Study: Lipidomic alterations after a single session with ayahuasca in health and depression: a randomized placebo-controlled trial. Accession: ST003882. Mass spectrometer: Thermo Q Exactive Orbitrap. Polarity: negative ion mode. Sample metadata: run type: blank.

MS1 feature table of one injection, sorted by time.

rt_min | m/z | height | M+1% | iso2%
9.87 | 245.1033 | 1.0e5 | - | -
9.88 | 353.3425 | 2.3e5 | - | -
9.88 | 215.1289 | 1.8e5 | - | -
9.88 | 317.1968 | 1.8e5 | - | -
9.88 | 201.0769 | 1.7e5 | - | -
9.88 | 194.9887 | 1.5e5 | - | -
9.88 | 216.0045 | 1.4e5 | - | -
9.88 | 298.2468 | 1.2e5 | - | -
9.88 | 122.0328 | 1.1e5 | - | -
9.88 | 336.9521 | 8.6e4 | - | -
9.89 | 217.0876 | 1.6e5 | - | -
9.89 | 248.0799 | 1.4e5 | - | -
9.89 | 197.9631 | 1.2e5 | - | -
9.89 | 415.1979 | 1.0e5 | - | -
9.90 | 200.1738 | 1.5e5 | - | -
9.90 | 213.0156 | 1.4e5 | - | -
9.90 | 433.2080 | 1.3e5 | - | -
9.90 | 141.0921 | 1.2e5 | - | -
9.90 | 301.9804 | 1.2e5 | - | -
9.90 | 802.2639 | 1.1e5 | - | -
9.90 | 149.0094 | 1.0e5 | - | -
9.90 | 270.2522 | 1.0e5 | - | -
9.90 | 465.3517 | 9.9e4 | - | -
9.90 | 465.5735 | 8.9e4 | - | -
9.90 | 189.9795 | 8.7e4 | - | -
9.92 | 471.2920 | 1.3e5 | - | -
9.93 | 204.0264 | 1.2e5 | - | -
9.93 | 301.2021 | 1.0e5 | - | -
9.93 | 413.2200 | 8.7e4 | - | -
9.94 | 302.9990 | 1.8e5 | - | -
9.94 | 126.9050 | 1.3e5 | - | -
9.94 | 619.5671 | 1.3e5 | - | -
9.94 | 118.0411 | 1.1e5 | - | -
9.94 | 338.9133 | 8.5e4 | - | -
9.94 | 257.2395 | 7.8e4 | - | -
9.95 | 217.0139 | 3.3e5 | - | -
9.95 | 412.9504 | 1.4e5 | - | -
9.95 | 251.1483 | 8.9e4 | - | -
9.96 | 637.3057 | 2.0e5 | - | -
9.96 | 644.3569 | 1.3e5 | - | -
9.96 | 418.9679 | 1.1e5 | - | -
9.96 | 472.9165 | 8.8e4 | - | -
9.98 | 645.5529 | 3.1e5 | - | -
9.98 | 156.9984 | 1.7e5 | - | -
9.98 | 312.8993 | 1.3e5 | - | -
9.98 | 327.2541 | 1.3e5 | - | -
9.98 | 371.2076 | 1.1e5 | - | -
9.98 | 194.9280 | 1.1e5 | - | -
9.99 | 363.0426 | 1.2e5 | - | -
9.99 | 182.9886 | 1.2e5 | - | -
9.99 | 375.1662 | 1.2e5 | - | -
9.99 | 142.0121 | 1.1e5 | - | -
10.00 | 131.0713 | 1.1e5 | - | -
10.01 | 653.5837 | 2.6e5 | 40 | -
10.01 | 141.0236 | 2.3e5 | - | -
10.01 | 289.1294 | 1.4e5 | - | -
10.01 | 509.3159 | 1.4e5 | - | -
10.01 | 255.1239 | 1.4e5 | - | -
10.01 | 387.3301 | 8.7e4 | - | -
10.02 | 672.5803 | 1.5e5 | - | -
10.02 | 411.3483 | 1.5e5 | - | -
10.02 | 331.1764 | 1.4e5 | - | -
10.02 | 275.0261 | 1.1e5 | - | -
10.02 | 713.2986 | 9.9e4 | - | -
10.04 | 377.0038 | 1.9e5 | - | -
10.04 | 429.2127 | 1.7e5 | - | -
10.04 | 267.2330 | 1.5e5 | - | -
10.04 | 407.2654 | 1.2e5 | - | -
10.04 | 371.1712 | 1.2e5 | - | -
10.04 | 490.2504 | 1.1e5 | - | -
10.04 | 201.0770 | 1.0e5 | - | -
10.05 | 178.0954 | 1.5e5 | - | -
10.05 | 550.8399 | 1.2e5 | - | -
10.05 | 826.5606 | 1.1e5 | - | -
10.05 | 231.0872 | 1.1e5 | - | -
10.05 | 453.3951 | 1.0e5 | - | -
10.06 | 271.2281 | 1.7e5 | - | -
10.06 | 328.9590 | 1.7e5 | - | -
10.06 | 245.1032 | 9.9e4 | - | -
10.07 | 141.0110 | 2.5e5 | - | -
10.07 | 690.5605 | 1.2e5 | - | -
10.09 | 842.5828 | 3.4e5 | - | -
10.09 | 487.2902 | 1.5e5 | - | -
10.09 | 363.2026 | 1.4e5 | - | -
10.09 | 598.3515 | 1.0e5 | - | -
10.10 | 661.5259 | 2.4e5 | - | -
10.10 | 853.5896 | 2.2e5 | - | -
10.10 | 550.5286 | 1.8e5 | - | -
10.10 | 723.2861 | 1.4e5 | - | -
10.10 | 562.2901 | 1.4e5 | - | -
10.10 | 315.1812 | 1.1e5 | - | -
10.11 | 216.9942 | 3.4e5 | - | -
10.11 | 301.0108 | 1.7e5 | - | -
10.11 | 280.9740 | 1.3e5 | - | -
10.12 | 217.0134 | 3.2e5 | - | -
10.12 | 698.3291 | 1.9e5 | - | -
10.12 | 294.8885 | 1.6e5 | - | -
10.13 | 299.1498 | 1.9e5 | - | -
10.13 | 391.3058 | 1.6e5 | - | -
10.13 | 345.1923 | 1.3e5 | - | -
10.15 | 209.9690 | 1.8e5 | - | -
10.15 | 155.1077 | 1.3e5 | - | -
10.15 | 556.8568 | 1.3e5 | - | -
10.16 | 202.0294 | 2.8e5 | - | -
10.16 | 465.2634 | 1.6e5 | - | -
10.16 | 364.8891 | 1.5e5 | - | -
10.17 | 224.9928 | 1.3e5 | - | -
10.18 | 409.4051 | 3.0e5 | - | -
10.18 | 375.1662 | 1.7e5 | - | -
10.18 | 216.0044 | 1.5e5 | - | -
10.19 | 495.3399 | 2.4e5 | - | -
10.19 | 563.2843 | 2.2e5 | - | -
10.19 | 373.0106 | 1.8e5 | - | -
10.19 | 866.5911 | 1.7e5 | - | -
10.19 | 239.1288 | 1.6e5 | - | -
10.19 | 241.1445 | 1.5e5 | - | -
10.19 | 361.1872 | 1.4e5 | - | -
10.19 | 180.0666 | 1.0e5 | - | -
10.21 | 561.3263 | 3.0e5 | - | -
10.21 | 621.5823 | 2.7e5 | - | -
10.21 | 733.5661 | 2.4e5 | - | -
10.21 | 359.2077 | 1.5e5 | - | -
10.21 | 378.0587 | 1.4e5 | - | -
10.21 | 441.0182 | 1.3e5 | - | -
10.22 | 445.2576 | 2.4e5 | - | -
10.22 | 301.1658 | 2.1e5 | - | -
10.22 | 354.0137 | 1.6e5 | - | -
10.22 | 201.0305 | 1.4e5 | - | -
10.22 | 461.2400 | 1.3e5 | - | -
10.23 | 141.0112 | 3.2e5 | - | -
10.23 | 512.3270 | 2.6e5 | - | -
10.23 | 298.1563 | 1.9e5 | - | -
10.23 | 486.3098 | 1.8e5 | - | -
10.24 | 501.4164 | 3.1e5 | - | -
10.24 | 245.1030 | 1.7e5 | - | -
10.24 | 346.8787 | 1.7e5 | - | -
10.24 | 483.0015 | 1.6e5 | - | -
10.25 | 389.0767 | 3.4e5 | - | -
10.25 | 319.0339 | 2.6e5 | - | -
10.25 | 135.0452 | 2.2e5 | - | -
10.25 | 243.1604 | 1.3e5 | - | -
10.27 | 273.1346 | 2.8e5 | - | -
10.27 | 192.1394 | 2.4e5 | - | -
10.27 | 407.2824 | 2.1e5 | - | -
10.28 | 141.0225 | 3.5e5 | - | -
10.28 | 355.0108 | 3.4e5 | - | -
10.28 | 650.7995 | 2.9e5 | - | -
10.28 | 437.0253 | 2.3e5 | - | -
10.28 | 259.1551 | 1.9e5 | - | -
10.28 | 363.0426 | 1.6e5 | - | -
10.29 | 512.8558 | 2.6e5 | - | -
10.29 | 478.9857 | 2.5e5 | - | -
10.29 | 301.0776 | 2.1e5 | - | -
10.29 | 762.5989 | 2.1e5 | - | -
10.29 | 375.2025 | 1.8e5 | - | -
10.29 | 257.0520 | 1.6e5 | - | -
10.29 | 303.1449 | 1.5e5 | - | -
10.30 | 550.8401 | 3.2e5 | - | -
10.30 | 630.3422 | 2.7e5 | - | -
10.30 | 357.1920 | 2.3e5 | - | -
10.30 | 437.2764 | 2.0e5 | - | -
10.30 | 430.8357 | 1.8e5 | - | -
10.30 | 675.3471 | 1.7e5 | - | -
10.30 | 403.1971 | 1.6e5 | - | -
10.31 | 423.4211 | 3.8e5 | - | -
10.31 | 283.1916 | 2.3e5 | - | -
10.31 | 490.8191 | 1.7e5 | - | -
10.31 | 490.2509 | 1.4e5 | - | -
10.33 | 534.8206 | 2.3e5 | - | -
10.33 | 202.9969 | 2.2e5 | - | -
10.33 | 113.0608 | 2.0e5 | - | -
10.33 | 217.1082 | 1.8e5 | - | -
10.33 | 242.1761 | 1.8e5 | - | -
10.34 | 819.3128 | 2.4e5 | - | -
10.34 | 271.2281 | 2.1e5 | - | -
10.34 | 174.9925 | 1.9e5 | - | -
10.34 | 252.9789 | 1.5e5 | - | -
10.35 | 314.9805 | 3.0e5 | - | -
10.35 | 271.1189 | 2.5e5 | - | -
10.35 | 922.5793 | 2.1e5 | - | -
10.35 | 239.1288 | 1.7e5 | - | -
10.35 | 201.0769 | 1.6e5 | - | -
10.35 | 125.0971 | 1.6e5 | - | -
10.36 | 314.9157 | 3.9e5 | - | -
10.36 | 547.2965 | 3.0e5 | - | -
10.36 | 449.0982 | 2.6e5 | - | -
10.36 | 397.9309 | 2.5e5 | - | -
10.36 | 156.9985 | 2.5e5 | - | -
10.36 | 173.0455 | 1.9e5 | - | -
10.36 | 602.3109 | 1.9e5 | - | -
10.37 | 438.9675 | 2.5e5 | - | -
10.37 | 378.9851 | 2.2e5 | - | -
10.37 | 229.1081 | 2.1e5 | - | -
10.37 | 364.8892 | 2.1e5 | - | -
10.37 | 693.3394 | 2.1e5 | - | -
10.37 | 494.8282 | 2.0e5 | - | -
10.37 | 300.2626 | 1.5e5 | - | -
10.39 | 312.8992 | 3.7e5 | - | -
10.39 | 423.3844 | 3.2e5 | - | -
10.39 | 973.7836 | 3.0e5 | - | -
